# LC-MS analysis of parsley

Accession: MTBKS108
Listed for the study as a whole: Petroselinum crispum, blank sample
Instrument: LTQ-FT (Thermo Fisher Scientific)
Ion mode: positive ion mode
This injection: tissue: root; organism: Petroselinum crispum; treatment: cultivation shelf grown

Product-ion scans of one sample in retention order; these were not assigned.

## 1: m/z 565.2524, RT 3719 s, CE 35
Medium (15–50 %): [170.853 276.303 290.329 297.280 386.210 396.251 417.505 477.674 489.341 531.023]
Large (> 50 %): [435.236 547.108 548.390 549.597]

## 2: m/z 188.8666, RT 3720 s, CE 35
Small (≤ 15 %): [172.034]
Medium (15–50 %): [90.977 127.875 160.927]
Large (> 50 %): [128.917 146.950]

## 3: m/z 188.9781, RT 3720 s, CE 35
Small (≤ 15 %): [82.951 143.079 155.138 171.202 172.096 173.059]
Medium (15–50 %): [128.004 160.891]
Large (> 50 %): [128.960 146.924]

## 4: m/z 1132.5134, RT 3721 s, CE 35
Small (≤ 15 %): [411.067 547.337 549.313 1026.375 1071.397 1114.953]
Medium (15–50 %): [840.524 1003.626]
Large (> 50 %): [566.247]

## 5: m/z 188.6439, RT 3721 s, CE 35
Small (≤ 15 %): [111.118 147.036 154.345]
Medium (15–50 %): [84.075 132.866 142.055 159.869 161.196 171.100]
Large (> 50 %): [129.063]

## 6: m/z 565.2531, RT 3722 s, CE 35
Large (> 50 %): [256.993 343.156 388.267 448.340 547.583]

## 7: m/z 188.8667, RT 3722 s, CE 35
Small (≤ 15 %): [68.846 162.148]
Medium (15–50 %): [99.050 133.062 141.918 146.988]
Large (> 50 %): [128.828]

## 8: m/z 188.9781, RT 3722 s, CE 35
Medium (15–50 %): [128.005 132.754 145.211 147.106 170.033]
Large (> 50 %): [117.109 118.918 129.013 143.004 160.945 170.978]

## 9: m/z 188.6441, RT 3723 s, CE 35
Small (≤ 15 %): [115.798]
Medium (15–50 %): [117.212 128.060 141.758 146.910 169.967 171.267]
Large (> 50 %): [128.969 160.965]

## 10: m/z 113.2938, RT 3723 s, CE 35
Large (> 50 %): [84.968]

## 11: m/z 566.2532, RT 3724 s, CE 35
Small (≤ 15 %): [178.978 233.023 273.172 274.160 275.223 316.265 437.046 473.287 549.364]
Medium (15–50 %): [401.265 404.242 419.278]
Large (> 50 %): [548.250]

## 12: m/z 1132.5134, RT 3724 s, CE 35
Medium (15–50 %): [420.050 538.274 771.257 908.661 918.329 987.720 1004.092 1057.565 1069.649 1113.294]
Large (> 50 %): [566.068 1002.475]

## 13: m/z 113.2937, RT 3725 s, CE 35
Large (> 50 %): [84.875 91.933 94.962]

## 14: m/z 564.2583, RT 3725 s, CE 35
Small (≤ 15 %): [334.159 418.321 516.693 518.507 536.084]
Medium (15–50 %): [207.121 257.300 276.245 390.114 420.232 445.460 489.254 526.802]
Large (> 50 %): [435.341]

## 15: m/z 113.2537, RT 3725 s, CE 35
Large (> 50 %): [84.955]

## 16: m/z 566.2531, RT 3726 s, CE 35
Small (≤ 15 %): [179.060 273.123 274.173 275.212 316.283 437.059]
Medium (15–50 %): [401.309 404.283 419.284 473.305]
Large (> 50 %): [548.260]

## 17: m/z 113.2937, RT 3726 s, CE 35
Large (> 50 %): [69.079 85.047 92.429]

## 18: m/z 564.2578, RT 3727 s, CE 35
Medium (15–50 %): [241.281 291.268 308.169 385.270 390.226 417.343 444.502 489.225 528.289 536.244]
Large (> 50 %): [396.299 435.261 546.664]

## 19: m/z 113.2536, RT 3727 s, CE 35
Large (> 50 %): [85.017 91.884 94.993]

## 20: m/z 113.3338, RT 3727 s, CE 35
Medium (15–50 %): [58.864 85.139 96.029 103.987]
Large (> 50 %): [92.087 94.925]

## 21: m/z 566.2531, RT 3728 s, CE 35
Small (≤ 15 %): [179.036 233.092 273.130 274.135 275.232 316.230 437.127 473.242 549.332]
Medium (15–50 %): [401.268 404.285 419.269]
Large (> 50 %): [548.268]

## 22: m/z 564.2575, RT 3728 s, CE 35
Small (≤ 15 %): [316.077 392.184 475.502 536.347 542.904 545.705 546.351]
Medium (15–50 %): [386.451 396.014 443.477 445.329 489.522 492.297]
Large (> 50 %): [435.311]

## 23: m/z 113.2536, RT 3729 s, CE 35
Medium (15–50 %): [88.454 94.981 101.509]
Large (> 50 %): [92.394]

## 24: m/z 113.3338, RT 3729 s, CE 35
Medium (15–50 %): [70.950 92.446]
Large (> 50 %): [85.009 94.896 101.483]

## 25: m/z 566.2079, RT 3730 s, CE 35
Small (≤ 15 %): [179.051 233.153 241.199 273.227 274.174 275.269 316.237 504.337 520.315]
Medium (15–50 %): [401.250 404.240 419.301 473.326]
Large (> 50 %): [548.284]

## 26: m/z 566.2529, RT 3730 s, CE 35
Small (≤ 15 %): [178.977 233.060 273.141 274.119 275.302 316.251 504.422]
Medium (15–50 %): [401.244 404.228 419.290 473.341]
Large (> 50 %): [548.274]

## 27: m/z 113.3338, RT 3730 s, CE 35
Medium (15–50 %): [84.980]
Large (> 50 %): [92.020 95.014]

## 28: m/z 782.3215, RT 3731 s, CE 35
Small (≤ 15 %): [274.183 277.227 578.417 635.384 707.357]
Medium (15–50 %): [377.324 488.289 506.250 525.383 764.321]
Large (> 50 %): [653.318]

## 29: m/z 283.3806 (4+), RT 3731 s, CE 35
Medium (15–50 %): [213.292 292.357]
Large (> 50 %): [121.224 180.077 226.477]

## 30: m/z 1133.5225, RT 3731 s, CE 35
Large (> 50 %): [420.371 567.282 956.673 1004.365 1089.791 1115.483]

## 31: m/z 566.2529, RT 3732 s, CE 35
Small (≤ 15 %): [179.053 233.081 273.092 274.111 275.271 316.270 473.336]
Medium (15–50 %): [401.238 404.283 419.284]
Large (> 50 %): [548.276]

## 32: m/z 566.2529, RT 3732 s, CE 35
Small (≤ 15 %): [274.078 275.171 318.237 402.290 404.329 405.400 406.290 420.304 474.356 475.274]
Medium (15–50 %): [403.240 421.346 549.375]
Large (> 50 %): [550.296]

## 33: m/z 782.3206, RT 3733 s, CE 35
Small (≤ 15 %): [274.118 277.305 488.266 525.426 578.415 635.375 707.388 764.338]
Medium (15–50 %): [377.213 506.254]
Large (> 50 %): [653.337]

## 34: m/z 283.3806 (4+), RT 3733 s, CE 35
Medium (15–50 %): [129.817 267.369]
Large (> 50 %): [121.030 165.169 166.824 173.163 195.160 215.122 237.002 240.981 255.165]

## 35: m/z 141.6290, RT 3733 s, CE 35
Small (≤ 15 %): [98.887]
Medium (15–50 %): [95.006 113.976]
Large (> 50 %): [123.066]

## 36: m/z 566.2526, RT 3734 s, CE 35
Small (≤ 15 %): [178.990 233.050 241.130 273.134 274.134 275.270 316.244 437.052]
Medium (15–50 %): [401.275 404.256 419.276 473.352]
Large (> 50 %): [548.286]

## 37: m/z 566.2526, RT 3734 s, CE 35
Small (≤ 15 %): [274.121 275.236 277.222 318.271 402.313 405.341 420.492 439.303]
Medium (15–50 %): [403.300 406.310 421.306 475.394 549.299]
Large (> 50 %): [550.321]

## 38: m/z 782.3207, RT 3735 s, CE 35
Small (≤ 15 %): [274.202 277.213 525.350 578.284 635.398 707.344]
Medium (15–50 %): [377.180 488.246 506.237 764.307]
Large (> 50 %): [653.316]

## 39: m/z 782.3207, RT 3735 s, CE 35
Small (≤ 15 %): [274.114 277.238 525.319 578.312 635.385 654.301 707.281 765.448]
Medium (15–50 %): [377.217 488.283 506.255 764.331]
Large (> 50 %): [653.336]

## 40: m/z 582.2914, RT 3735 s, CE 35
Small (≤ 15 %): [306.122 363.263 417.396 428.403 454.338]
Medium (15–50 %): [426.334 435.281 453.227 474.205 507.380 550.373 563.590 564.440]
Large (> 50 %): [427.358]

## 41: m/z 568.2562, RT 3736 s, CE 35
Small (≤ 15 %): [181.023 274.272 275.232 277.190 318.336 402.391 420.407 439.292]
Medium (15–50 %): [403.366 406.362 421.279 475.375]
Large (> 50 %): [549.728 550.447]

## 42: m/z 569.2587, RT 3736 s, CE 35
Small (≤ 15 %): [275.156 276.203 403.282 406.309 407.325 439.190 440.359 475.434 476.315]
Medium (15–50 %): [404.293 421.280 422.345]
Large (> 50 %): [550.416 551.301]

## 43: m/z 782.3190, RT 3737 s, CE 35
Small (≤ 15 %): [274.216 277.314 525.345 578.313 635.379 707.286 765.401]
Medium (15–50 %): [377.207 488.262 506.266 654.326 764.334]
Large (> 50 %): [653.320]

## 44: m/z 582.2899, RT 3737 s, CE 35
Small (≤ 15 %): [324.177 363.245 417.364 428.371 454.280 507.293 550.335]
Medium (15–50 %): [426.344 435.294 453.229 474.252 563.388 564.305]
Large (> 50 %): [427.352]

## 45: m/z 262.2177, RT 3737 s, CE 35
Small (≤ 15 %): [95.990 122.037 124.037 138.034 164.138 220.172 233.180]
Medium (15–50 %): [136.004 150.078 218.179 244.244]
Large (> 50 %): [83.874 206.227 234.164]

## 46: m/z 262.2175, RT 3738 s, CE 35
Small (≤ 15 %): [109.051 121.956 138.054 164.099 220.153]
Medium (15–50 %): [95.896 124.006 136.026 150.002 218.189 233.147 244.190]
Large (> 50 %): [206.128 234.193]

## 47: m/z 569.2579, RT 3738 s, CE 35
Small (≤ 15 %): [275.166 276.251 406.278 407.319 440.353 475.414 476.429]
Medium (15–50 %): [403.260 404.295 421.365 422.284 439.253]
Large (> 50 %): [550.293 551.337]

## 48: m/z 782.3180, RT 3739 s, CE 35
Small (≤ 15 %): [274.171 277.225 507.329 525.340 578.241 635.369 707.287 764.341 765.368]
Medium (15–50 %): [377.200 488.285 506.230 654.311]
Large (> 50 %): [653.328]

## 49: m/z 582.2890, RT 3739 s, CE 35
Small (≤ 15 %): [306.104 363.346 403.281 428.439 452.427 507.406 550.265]
Medium (15–50 %): [426.326 435.247 453.209 474.260 563.341 564.413]
Large (> 50 %): [427.352]

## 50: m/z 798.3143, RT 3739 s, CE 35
Small (≤ 15 %): [576.278 594.384 668.464 723.303 780.450]
Large (> 50 %): [651.328 669.324]

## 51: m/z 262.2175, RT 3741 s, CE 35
Small (≤ 15 %): [94.923 122.059 138.033 164.062 218.205 220.240]
Medium (15–50 %): [95.977 124.018 135.988 150.081 233.157 244.250]
Large (> 50 %): [206.197 234.224]

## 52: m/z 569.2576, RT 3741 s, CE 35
Small (≤ 15 %): [274.146 275.162 276.325 318.243 404.295 406.257 475.301 476.374]
Medium (15–50 %): [403.312 421.254 422.277 439.117]
Large (> 50 %): [550.266 551.391]

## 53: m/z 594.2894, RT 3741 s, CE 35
Small (≤ 15 %): [206.940 302.167 306.362 465.269 473.382]
Medium (15–50 %): [429.381]
Large (> 50 %): [447.273 576.424]

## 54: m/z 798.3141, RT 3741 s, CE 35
Small (≤ 15 %): [576.324 594.358 668.289 723.362 779.824 780.506]
Large (> 50 %): [651.312 669.303]

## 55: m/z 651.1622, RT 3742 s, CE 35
Small (≤ 15 %): [433.186 521.297 565.161]
Large (> 50 %): [271.166 519.257]

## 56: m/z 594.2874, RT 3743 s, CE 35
Small (≤ 15 %): [302.265 306.294 316.179 465.354]
Medium (15–50 %): [429.276]
Large (> 50 %): [447.314 576.367]

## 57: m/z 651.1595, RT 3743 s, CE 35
Small (≤ 15 %): [433.169 521.291 565.173]
Large (> 50 %): [271.070 519.110]

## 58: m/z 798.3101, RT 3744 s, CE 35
Small (≤ 15 %): [576.322 594.394 723.342 780.407]
Medium (15–50 %): [668.469]
Large (> 50 %): [651.320 669.397]

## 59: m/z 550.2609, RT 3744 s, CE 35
Small (≤ 15 %): [179.043 275.258 405.205 474.328 503.171 518.323 531.435 532.374 533.244 540.745]
Medium (15–50 %): [372.400 475.334]
Large (> 50 %): [403.222 421.226]

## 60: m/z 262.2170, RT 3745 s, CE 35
Small (≤ 15 %): [96.018 122.065 138.059 164.101]
Medium (15–50 %): [83.887 124.078 136.029 150.024 207.147 218.160 235.211 244.183]
Large (> 50 %): [206.164 234.221]
